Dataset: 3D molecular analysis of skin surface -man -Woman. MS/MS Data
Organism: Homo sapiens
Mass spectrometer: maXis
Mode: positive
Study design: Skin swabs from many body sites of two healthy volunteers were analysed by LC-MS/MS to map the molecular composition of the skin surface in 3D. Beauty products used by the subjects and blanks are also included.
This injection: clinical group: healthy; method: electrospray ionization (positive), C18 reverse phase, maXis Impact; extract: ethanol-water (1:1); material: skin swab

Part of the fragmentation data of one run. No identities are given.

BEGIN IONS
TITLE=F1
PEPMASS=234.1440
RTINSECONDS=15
143.9760 40
158.0326 40
158.0977 38
162.0054 40
172.0695 45
176.9941 39
189.9988 60
195.9945 45
198.9400 74
199.0771 38
214.9209 92
216.0962 66
216.9635 40
217.0790 78
218.0068 39
219.0307 79
232.1393 71
234.1436 100
END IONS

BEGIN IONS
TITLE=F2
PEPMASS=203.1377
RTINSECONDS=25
96.9343 51
101.9795 27
132.1014 77
149.0057 30
157.1383 34
163.0179 31
163.9390 28
169.0912 37
174.0412 40
183.0152 37
187.1391 46
203.1405 100
END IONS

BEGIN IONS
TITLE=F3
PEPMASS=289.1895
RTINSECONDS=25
112.0847 26
116.0875 31
120.0100 39
132.1023 26
158.1178 24
160.1263 24
170.0575 25
173.0867 24
183.0585 29
185.1649 22
194.1185 25
209.0961 35
246.1831 25
255.1362 30
270.9823 26
272.1618 100
273.2164 26
275.0940 29
END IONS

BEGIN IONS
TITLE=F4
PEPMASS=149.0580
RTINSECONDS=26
103.0515 64
107.0455 39
108.1397 36
110.0070 62
111.0714 59
114.0444 68
119.0700 55
128.0046 38
130.0463 62
130.0864 68
130.1446 11
130.9998 29
131.0453 45
131.0749 54
133.0350 75
138.1192 72
147.0814 100
149.0616 49
END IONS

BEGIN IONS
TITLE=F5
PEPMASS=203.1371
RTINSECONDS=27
92.9070 24
112.0678 24
124.0354 24
127.0773 29
132.1007 100
133.1016 27
141.0916 50
156.0325 27
157.1337 29
163.0230 27
184.0670 23
186.1765 27
186.9572 28
187.0984 29
188.0675 26
201.1918 24
201.2341 27
203.1395 62
END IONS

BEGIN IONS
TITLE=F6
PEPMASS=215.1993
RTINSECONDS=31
112.9884 66
116.0684 100
120.0798 89
125.9848 70
135.0813 53
158.0778 77
174.9877 83
186.1304 57
187.1364 94
194.9457 60
194.9707 75
195.9529 94
200.1430 45
203.0366 92
213.0739 96
213.1068 57
END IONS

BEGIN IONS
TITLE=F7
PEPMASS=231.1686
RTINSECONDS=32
86.0644 21
111.1154 24
116.0684 100
117.0696 21
118.0882 22
128.9531 31
157.1034 37
186.9649 24
188.1423 23
188.9485 21
204.9724 37
213.0193 26
227.0918 22
229.0184 23
229.1106 20
229.1568 87
229.2168 21
231.1668 43
END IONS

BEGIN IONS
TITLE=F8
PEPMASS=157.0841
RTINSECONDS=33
97.9126 42
110.0681 73
111.0671 9
124.0243 44
141.0915 39
157.0815 100
END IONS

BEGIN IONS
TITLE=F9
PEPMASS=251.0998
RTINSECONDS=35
107.0496 31
120.0819 36
149.0178 46
152.0358 48
153.0240 51
153.9931 54
159.0250 38
161.0114 46
166.0870 56
173.0630 51
178.0708 54
193.9936 40
207.1149 50
233.0872 59
234.0027 53
235.1074 66
249.1993 23
251.0961 100
END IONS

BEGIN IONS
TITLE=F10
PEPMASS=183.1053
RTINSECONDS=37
118.1314 68
123.0421 91
125.9847 68
127.9717 26
137.0220 79
141.9557 100
146.9912 68
157.9926 91
161.9446 70
165.0570 70
181.0846 85
181.1167 75
END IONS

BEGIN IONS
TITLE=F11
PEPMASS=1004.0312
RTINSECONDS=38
401.9836 33
556.9314 22
747.0090 30
758.6676 36
797.5764 41
800.4906 38
804.2396 27
816.9775 35
853.4473 33
858.0117 30
880.1247 45
910.7769 21
922.2307 21
935.0397 26
943.9824 45
944.9737 100
949.3347 31
1002.2112 22
END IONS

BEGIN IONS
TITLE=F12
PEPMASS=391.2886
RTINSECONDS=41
141.9771 25
149.0215 100
173.1679 34
176.0080 52
228.0857 50
231.1649 46
247.0426 22
260.7508 27
279.0652 32
283.2734 41
307.1159 30
310.1929 46
316.8532 38
331.2548 28
341.2138 34
349.1005 42
353.1543 29
375.3112 31
END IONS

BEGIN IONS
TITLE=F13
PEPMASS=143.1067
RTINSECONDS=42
112.0236 100
END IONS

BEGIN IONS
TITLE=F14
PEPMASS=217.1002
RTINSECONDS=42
131.0043 100
175.7941 50
176.9969 75
END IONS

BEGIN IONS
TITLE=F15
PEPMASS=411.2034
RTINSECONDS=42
118.0968 40
146.0540 60
149.1296 44
172.0252 36
177.0022 35
179.0229 38
184.0508 39
189.9812 43
205.0983 100
213.0777 38
272.0513 37
283.1259 42
298.0457 51
304.9884 33
321.2612 59
331.1025 34
351.1747 38
409.3350 37
END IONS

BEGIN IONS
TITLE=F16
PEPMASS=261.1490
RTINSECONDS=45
94.0366 38
109.0689 53
130.0516 41
130.9989 42
132.1006 100
133.1062 44
134.1092 34
144.0765 45
149.1369 51
152.0697 19
168.0804 40
198.1115 33
209.1507 45
215.1483 37
241.0977 40
244.1171 31
245.0976 44
261.1464 27
END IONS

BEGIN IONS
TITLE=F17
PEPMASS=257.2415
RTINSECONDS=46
116.9727 83
130.9952 72
135.1207 100
166.9804 19
171.1415 63
195.1736 70
212.0796 63
219.2135 79
237.1155 16
237.2167 68
242.7477 77
255.0966 90
END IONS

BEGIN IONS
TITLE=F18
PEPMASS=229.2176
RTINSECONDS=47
118.0904 100
120.0777 87
128.9463 60
133.0695 90
144.9570 55
169.0390 80
171.1311 72
182.0099 92
183.1188 98
184.1076 65
186.9431 58
187.9159 70
189.1237 93
190.9592 60
199.0191 80
210.0988 47
211.0577 75
227.0739 47
END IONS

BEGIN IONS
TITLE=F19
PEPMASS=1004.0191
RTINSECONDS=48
227.0769 42
249.0613 25
365.1062 26
427.9519 32
569.9036 27
704.2634 41
755.0430 30
759.6711 30
775.1193 22
783.2246 24
797.1044 27
805.4648 22
850.5543 25
856.6423 31
874.5068 27
943.9888 100
945.0054 40
953.6445 27
END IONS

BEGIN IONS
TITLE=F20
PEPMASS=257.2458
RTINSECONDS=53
91.0517 87
98.9493 10
139.1198 67
149.1345 100
153.1620 84
158.0853 72
161.0317 66
166.9727 64
173.0160 51
186.9703 79
237.0143 75
237.2258 67
243.0734 87
255.1220 70
END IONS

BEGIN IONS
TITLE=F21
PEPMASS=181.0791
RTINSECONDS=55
97.9658 98
99.9417 87
112.9524 72
113.9658 64
119.0830 74
123.1151 71
141.9571 87
141.9795 100
163.9136 82
165.0878 33
167.9127 51
179.1136 49
END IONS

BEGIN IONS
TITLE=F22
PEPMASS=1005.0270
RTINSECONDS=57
155.0793 13
227.0798 11
432.8321 15
529.3679 11
676.4607 9
690.8804 13
704.8602 16
746.3345 13
756.2573 12
797.4189 11
800.9297 12
844.6324 8
856.0481 10
902.5248 10
931.5435 15
943.9988 100
944.9907 20
973.2950 11
END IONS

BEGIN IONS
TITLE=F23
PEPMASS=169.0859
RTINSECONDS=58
108.9379 40
111.8467 45
121.9715 34
123.9755 34
126.0249 13
139.0305 45
149.9668 100
151.1023 39
152.0040 47
153.0856 42
153.8721 5
159.0451 46
END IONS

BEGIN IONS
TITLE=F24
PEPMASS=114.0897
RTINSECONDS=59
95.0836 33
97.0479 25
112.0804 33
114.0885 100
END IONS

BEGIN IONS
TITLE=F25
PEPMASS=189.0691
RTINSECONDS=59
105.9487 46
111.0356 43
117.0652 57
118.0656 68
128.9937 66
130.0288 49
142.0648 45
143.0724 100
144.0310 42
144.0788 79
145.9290 46
146.0604 89
148.9813 57
149.9633 78
157.1108 70
162.1955 41
171.0685 57
182.9911 37
END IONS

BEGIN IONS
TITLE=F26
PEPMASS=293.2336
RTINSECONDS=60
91.0536 47
101.0567 39
112.9185 41
160.1306 100
171.1128 54
182.0796 41
183.0881 55
187.1417 45
198.9901 49
225.1107 37
233.0690 39
234.9079 38
247.1208 38
251.0881 56
272.9515 51
272.9811 39
291.1523 57
291.2274 44
END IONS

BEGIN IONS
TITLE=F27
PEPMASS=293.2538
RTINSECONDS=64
91.0498 23
141.1105 27
157.0859 25
160.1325 100
161.1349 41
162.1449 25
179.0629 24
183.1016 36
206.9918 26
229.0334 23
231.1195 33
249.0581 25
250.9714 25
252.1078 25
253.0092 28
267.0650 26
277.1169 23
277.1998 22
END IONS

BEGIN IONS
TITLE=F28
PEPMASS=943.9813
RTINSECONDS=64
136.0500 16
273.0832 13
321.2329 15
341.2139 15
386.8108 12
432.9027 16
436.8206 12
508.4330 11
558.7836 10
617.9061 14
645.0465 16
690.0074 12
702.3951 11
704.8658 16
757.0625 15
882.2163 12
883.7895 10
943.9944 100
END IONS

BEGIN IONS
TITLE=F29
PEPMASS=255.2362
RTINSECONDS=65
88.8657 70
112.0236 100
121.0304 47
126.8645 65
149.1321 52
163.1475 57
189.9704 70
195.0583 83
195.1014 39
197.1360 30
219.2139 47
219.2371 68
222.1138 49
235.1216 53
237.2212 70
238.8964 45
240.1161 61
253.1359 30
END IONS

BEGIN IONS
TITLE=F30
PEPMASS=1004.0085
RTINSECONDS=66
454.1178 15
455.2381 16
610.7435 26
789.6487 14
791.4673 19
815.3515 22
820.7194 14
824.1953 22
849.4810 16
849.5969 18
890.3156 15
922.9804 17
931.8597 23
943.9955 100
944.9788 16
946.0203 14
956.5415 15
981.1594 17
END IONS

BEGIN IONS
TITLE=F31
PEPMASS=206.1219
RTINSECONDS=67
100.9910 22
115.0178 24
116.0468 30
118.0624 57
119.0635 27
130.0697 20
132.0818 26
142.0649 40
144.0780 59
145.9267 22
146.0616 38
159.0903 13
171.0712 26
186.9622 22
188.0692 100
189.0705 61
193.1160 15
204.0787 28
END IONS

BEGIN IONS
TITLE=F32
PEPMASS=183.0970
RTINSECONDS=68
76.0488 30
86.0460 19
112.0215 28
112.9524 21
123.0400 20
139.9568 19
141.9623 37
144.0455 27
146.9962 29
152.8937 7
153.0512 20
161.1732 17
165.0546 16
169.0495 20
181.0526 17
183.0998 100
END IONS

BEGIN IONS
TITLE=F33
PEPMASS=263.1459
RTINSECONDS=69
131.8554 20
132.1025 22
132.1207 25
142.0459 22
152.1120 21
164.9830 29
174.9903 24
179.0070 29
181.0526 24
200.1261 25
205.0465 21
205.0868 23
223.9149 22
225.0480 23
227.0949 29
260.8826 22
261.0851 21
261.1449 100
END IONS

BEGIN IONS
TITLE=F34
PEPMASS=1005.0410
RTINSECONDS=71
497.9906 17
551.7958 18
568.9111 18
700.9138 17
740.9564 17
743.0707 19
763.9671 17
785.6440 28
837.2570 33
846.8207 21
847.8809 19
850.4965 31
868.8368 21
944.0037 100
944.1238 16
944.9858 19
945.0461 27
946.1184 21
END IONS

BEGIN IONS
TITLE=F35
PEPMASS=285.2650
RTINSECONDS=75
125.1328 55
131.1228 10
157.1283 71
193.9992 53
212.9993 53
215.0607 63
220.9910 40
225.2301 97
237.0051 79
237.1767 52
243.2335 74
244.2386 79
267.2602 69
283.1487 100
283.3001 65
END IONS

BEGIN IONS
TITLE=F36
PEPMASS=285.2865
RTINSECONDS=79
101.0570 76
112.0236 100
124.1108 8
149.1296 63
149.9498 60
153.1225 87
161.1277 79
187.1663 59
224.0906 52
225.1077 67
242.1929 52
243.2254 73
247.1740 37
247.2491 98
250.0044 67
257.2403 51
269.8172 14
END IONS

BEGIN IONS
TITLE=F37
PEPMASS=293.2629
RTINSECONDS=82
104.0662 44
133.0647 29
139.0392 36
149.0931 28
160.1299 100
161.0656 33
161.1377 36
165.0851 35
169.0493 32
231.0104 32
233.9753 40
242.1277 36
255.9745 28
273.2133 51
274.1133 33
274.2188 31
291.0916 32
291.2303 27
END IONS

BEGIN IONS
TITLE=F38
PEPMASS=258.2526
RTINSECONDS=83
121.0961 53
132.1023 70
133.0878 80
149.1053 95
151.1435 78
157.0934 70
166.9778 42
168.1010 56
169.0856 76
171.0972 100
181.1570 58
184.9889 68
194.1267 78
197.1108 86
215.1512 88
241.1781 83
242.1062 71
258.2499 61
END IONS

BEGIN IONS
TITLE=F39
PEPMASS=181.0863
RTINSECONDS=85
97.9658 24
108.1376 25
118.9397 21
139.9638 24
141.9552 100
142.0198 15
165.0597 4
167.0653 10
181.0867 32
END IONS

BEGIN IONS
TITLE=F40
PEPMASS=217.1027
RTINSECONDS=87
95.0254 31
95.0797 31
149.0154 36
171.0113 36
173.0055 43
177.0075 34
183.0989 21
183.1258 6
188.7953 5
196.9208 45
199.0828 27
200.9743 18
217.1057 100
END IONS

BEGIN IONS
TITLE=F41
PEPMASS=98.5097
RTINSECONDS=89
97.0872 27
98.9849 100
END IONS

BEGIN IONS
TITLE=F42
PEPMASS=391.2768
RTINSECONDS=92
76.9523 45
149.0237 100
151.0340 53
152.0581 35
195.0208 59
251.0725 45
255.1635 38
285.1593 39
299.9043 47
328.0498 42
329.1755 40
350.2135 43
353.0199 55
385.9698 41
388.2136 37
389.1621 46
389.2338 46
389.3712 39
END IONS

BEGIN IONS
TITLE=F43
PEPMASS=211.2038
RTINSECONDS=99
119.0461 47
121.0983 64
149.0688 51
154.9653 40
168.9148 48
191.9726 59
193.9964 38
195.1224 100
195.1513 21
204.9809 34
209.1334 14
209.1651 47
END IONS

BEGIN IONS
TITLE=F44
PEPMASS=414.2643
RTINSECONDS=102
110.0710 68
128.0979 20
163.0916 64
224.0430 53
237.0358 91
276.9282 32
281.0970 56
304.2556 64
314.9819 100
318.1476 71
393.1581 83
397.3047 86
407.1797 36
END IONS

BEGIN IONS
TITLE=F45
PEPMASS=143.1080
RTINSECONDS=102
125.0216 53
125.9862 100
141.0952 36
143.1058 32
END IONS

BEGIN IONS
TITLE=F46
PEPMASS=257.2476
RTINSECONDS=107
101.0591 30
121.0808 27
123.1173 26
139.1128 28
141.0916 24
157.0860 24
163.0609 27
177.0098 28
195.0971 25
203.0593 28
211.0317 35
213.0023 23
227.0859 26
239.1548 27
255.0648 25
255.1246 28
255.2349 30
257.2477 100
END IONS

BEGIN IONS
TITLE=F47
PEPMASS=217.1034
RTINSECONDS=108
108.9235 28
113.0307 24
144.0789 26
174.9865 27
176.8699 19
187.1228 33
194.9374 24
200.7686 11
200.9491 21
215.1994 13
217.1054 100
END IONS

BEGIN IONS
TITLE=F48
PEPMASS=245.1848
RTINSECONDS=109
114.0357 44
117.0890 42
148.1542 59
148.1857 61
149.0957 55
154.0772 75
170.9801 41
171.0270 54
183.0990 47
184.0077 51
195.0402 51
195.1125 55
198.9902 45
203.1387 65
210.1537 42
229.2022 55
243.2318 100
245.1888 75
END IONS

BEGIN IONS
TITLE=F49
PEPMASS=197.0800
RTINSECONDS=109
93.1067 4
98.9612 35
98.9751 11
103.0496 30
108.0507 18
124.9704 39
129.0729 32
151.1024 34
171.0556 40
179.1136 30
195.0757 21
195.0981 100
195.1292 37
END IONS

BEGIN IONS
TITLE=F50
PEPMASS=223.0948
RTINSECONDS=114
128.9146 13
129.0525 17
131.0065 17
141.9653 21
145.0024 18
173.9492 15
177.0525 20
177.1611 20
182.9802 20
186.1493 15
189.0771 18
200.2414 13
203.0166 13
205.0322 21
207.1379 19
221.0797 36
221.1271 19
223.0956 100
END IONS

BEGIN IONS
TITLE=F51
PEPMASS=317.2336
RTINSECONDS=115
116.0660 26
125.0927 92
142.0625 59
173.1233 48
179.9909 100
188.0686 59
200.0134 56
208.9809 21
217.1614 70
219.1751 51
227.1428 69
228.9671 66
239.0839 54
257.0041 51
264.0714 46
268.8568 77
277.2163 72
285.0884 69
END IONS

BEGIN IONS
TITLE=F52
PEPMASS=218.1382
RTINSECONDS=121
110.0689 78
111.1133 66
123.0775 80
128.9847 64
150.0035 92
170.0575 94
176.9969 86
182.1280 100
183.1016 76
194.9485 62
216.1157 68
END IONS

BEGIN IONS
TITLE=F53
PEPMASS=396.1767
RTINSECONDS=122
173.9257 80
190.9895 93
204.0929 87
204.2152 49
211.0664 78
235.9463 82
239.0871 80
279.0985 60
291.0743 82
293.1800 67
311.1647 84
312.1238 31
337.0503 82
337.1125 100
355.2032 31
371.2124 58
379.2079 60
END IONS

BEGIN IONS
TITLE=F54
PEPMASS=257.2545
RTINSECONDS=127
97.1010 76
123.1173 64
129.0933 65
133.1016 70
138.1356 74
156.1370 65
166.9753 70
179.1109 100
181.0178 61
196.9014 73
197.0801 71
208.0786 91
209.1681 83
219.9331 71
237.0726 68
237.2219 70
238.2600 68
239.0871 71
END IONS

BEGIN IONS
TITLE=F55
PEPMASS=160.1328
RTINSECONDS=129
95.9746 23
97.9678 7
113.9643 27
114.9794 22
118.0731 20
125.0550 20
128.9486 19
134.0977 20
139.0518 22
140.9545 23
141.0964 25
141.9655 17
143.0702 22
144.1004 20
150.0474 18
158.0053 16
158.1780 12
160.1319 100
END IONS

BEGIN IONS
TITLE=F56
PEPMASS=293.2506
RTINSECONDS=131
114.0550 48
120.0820 42
131.0453 33
134.9934 33
146.1022 8
149.0932 46
158.1128 18
160.1320 100
161.1403 33
165.9455 34
167.0704 27
194.0963 28
225.0540 39
236.0868 40
249.0766 45
273.2176 36
END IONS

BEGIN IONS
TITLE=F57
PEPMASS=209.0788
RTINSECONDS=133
119.1177 79
135.0211 100
190.9563 67
207.0548 77
207.0920 27
END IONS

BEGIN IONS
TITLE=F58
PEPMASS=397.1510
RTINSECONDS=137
112.0279 49
207.1122 33
209.0773 35
224.0851 38
227.1189 30
235.0819 36
239.1272 31
279.1418 34
283.0793 29
299.6768 32
300.0559 37
334.0900 47
345.0998 43
360.1000 33
363.1424 35
390.1176 36
395.1260 53
397.1485 100
END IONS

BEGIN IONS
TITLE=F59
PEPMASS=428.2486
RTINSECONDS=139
147.9895 8
159.0979 17
201.0704 19
203.1415 12
227.0919 16
261.1334 14
269.1638 17
271.1560 12
305.0894 17
311.6950 17
345.1183 14
384.2044 9
393.1701 12
394.2758 16
411.1815 23
411.2247 100
411.2986 9
412.2263 16
END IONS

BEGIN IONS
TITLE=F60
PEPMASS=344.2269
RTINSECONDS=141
110.9833 30
112.0341 32
122.0287 25
123.0488 34
134.9102 28
135.0767 26
142.0910 29
153.0881 25
183.0343 23
184.1616 34
197.1136 24
221.1390 28
227.0859 23
237.2228 24
257.0999 25
327.2009 100
328.2101 46
341.8615 30
END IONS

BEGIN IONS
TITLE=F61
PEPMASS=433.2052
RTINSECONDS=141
132.0955 19
163.1424 24
197.9612 18
205.0095 24
229.1329 22
257.9751 25
264.1588 23
268.0808 23
295.1906 18
302.1382 19
319.2348 20
359.9715 23
369.2173 24
422.8701 25
430.2483 24
431.1818 21
431.2562 24
433.2062 100
END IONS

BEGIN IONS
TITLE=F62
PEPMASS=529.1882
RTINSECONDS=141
127.0235 26
153.0709 31
160.0936 28
167.0936 28
240.0975 37
249.0676 28
286.9600 26
317.0800 25
356.1002 25
393.1424 26
396.0165 35
421.1406 25
487.2302 24
522.2670 49
526.5009 26
527.1953 27
527.5929 36
529.1897 100
END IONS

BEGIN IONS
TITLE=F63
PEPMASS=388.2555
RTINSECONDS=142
127.1133 27
134.0471 29
177.1136 27
194.9958 34
195.0597 33
196.1425 22
204.0731 25
215.1397 27
227.2360 24
235.1369 25
249.1148 27
254.1503 33
262.1476 29
297.1018 27
358.1200 41
371.2335 62
385.2273 24
388.2528 100
END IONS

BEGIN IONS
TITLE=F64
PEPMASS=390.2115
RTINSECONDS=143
120.0559 43
147.0517 35
149.0197 97
165.0546 37
168.0314 40
173.0816 35
211.1040 30
229.1270 42
279.1583 43
303.1009 32
310.1685 37
318.6556 30
327.1672 40
337.1857 38
371.2320 60
372.2318 32
383.8574 37
388.2531 100
END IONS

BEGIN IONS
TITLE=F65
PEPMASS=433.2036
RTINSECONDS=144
191.0582 10
227.1758 9
233.1238 13
242.1403 15
243.1230 12
269.1213 11
292.0836 11
297.1360 11
297.1634 10
315.2150 10
370.6718 14
371.2277 14
373.1667 10
387.0926 9
399.0918 10
426.6847 13
431.2892 10
433.2069 100
END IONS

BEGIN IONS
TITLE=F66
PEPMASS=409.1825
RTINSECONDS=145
125.0349 21
210.1161 23
215.0666 19
225.1047 25
229.1178 22
244.1171 20
264.1200 23
268.0938 23
276.1433 21
283.9840 28
285.1322 21
287.1049 24
305.1541 34
309.1317 19
330.1364 21
347.1324 31
407.1935 57
409.1807 100
END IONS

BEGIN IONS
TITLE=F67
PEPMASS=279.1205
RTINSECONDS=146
104.0561 24
117.1213 29
120.0802 87
120.9735 23
121.0786 16
187.1064 40
201.1240 26
219.0662 17
226.7860 23
233.0452 22
243.1168 27
243.1416 16
259.1015 36
263.1150 24
263.1699 34
263.2345 26
277.1111 28
279.1242 100
END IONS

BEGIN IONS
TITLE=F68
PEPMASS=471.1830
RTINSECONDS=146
196.9935 41
203.0479 35
243.1385 44
283.0423 34
307.1403 43
317.0480 36
349.2009 33
351.1823 32
359.2016 30
387.1670 36
411.6779 30
425.1486 30
436.2549 50
455.2540 30
455.2646 56
467.8555 37
469.4539 46
471.1874 100
END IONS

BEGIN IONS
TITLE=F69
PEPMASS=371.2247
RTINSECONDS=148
135.0721 24
165.0521 24
207.1380 21
209.0904 29
213.0866 28
238.2970 22
246.0115 25
279.1119 25
284.1955 25
302.0865 23
313.1268 23
358.3423 33
367.9297 29
369.1281 21
369.1854 34
369.2939 22
369.4010 21
371.2275 100
END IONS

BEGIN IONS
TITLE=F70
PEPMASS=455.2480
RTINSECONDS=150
110.0709 28
110.1154 21
113.0560 26
137.0569 22
149.0202 25
223.1649 25
226.9988 25
279.1249 22
287.1487 29
305.1622 23
315.1301 24
319.9071 29
354.0748 22
356.1639 21
362.0322 32
373.7165 30
380.7323 24
455.2475 100
END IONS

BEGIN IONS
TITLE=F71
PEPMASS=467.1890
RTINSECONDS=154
110.0690 13
137.0618 12
178.9886 11
186.0871 12
215.1457 14
229.1392 15
230.9836 11
272.1765 12
288.1044 14
291.0441 14
309.1251 15
312.1417 12
339.0486 13
348.1347 13
356.0405 11
357.2169 14
454.9796 17
467.1884 100
END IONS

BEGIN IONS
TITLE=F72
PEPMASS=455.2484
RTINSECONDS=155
131.0728 15
151.0977 15
159.0730 15
175.1011 17
177.1094 27
243.1181 17
298.9127 18
305.1546 15
306.1633 16
326.0273 16
374.1367 20
374.6797 21
408.9734 20
452.2119 19
453.1989 17
453.2253 16
453.2833 17
455.2477 100
END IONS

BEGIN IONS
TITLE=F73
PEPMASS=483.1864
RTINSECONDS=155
104.0481 17
229.0097 13
235.9985 13
252.1240 15
297.1124 15
298.1768 13
305.1593 14
315.1259 19
336.8388 15
345.2333 14
360.2137 19
368.2050 18
434.1588 16
470.8571 13
473.3090 17
474.0540 18
480.2665 14
483.1829 100
END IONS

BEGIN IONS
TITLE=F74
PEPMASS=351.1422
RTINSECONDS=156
103.0537 35
203.0000 12
203.9993 29
216.8598 4
218.9781 38
235.1096 19
246.1085 29
255.0111 28
282.1194 21
289.1003 23
306.8269 24
333.3014 30
335.1461 28
348.2425 26
348.6958 29
349.1122 23
349.2014 22
351.1410 100
END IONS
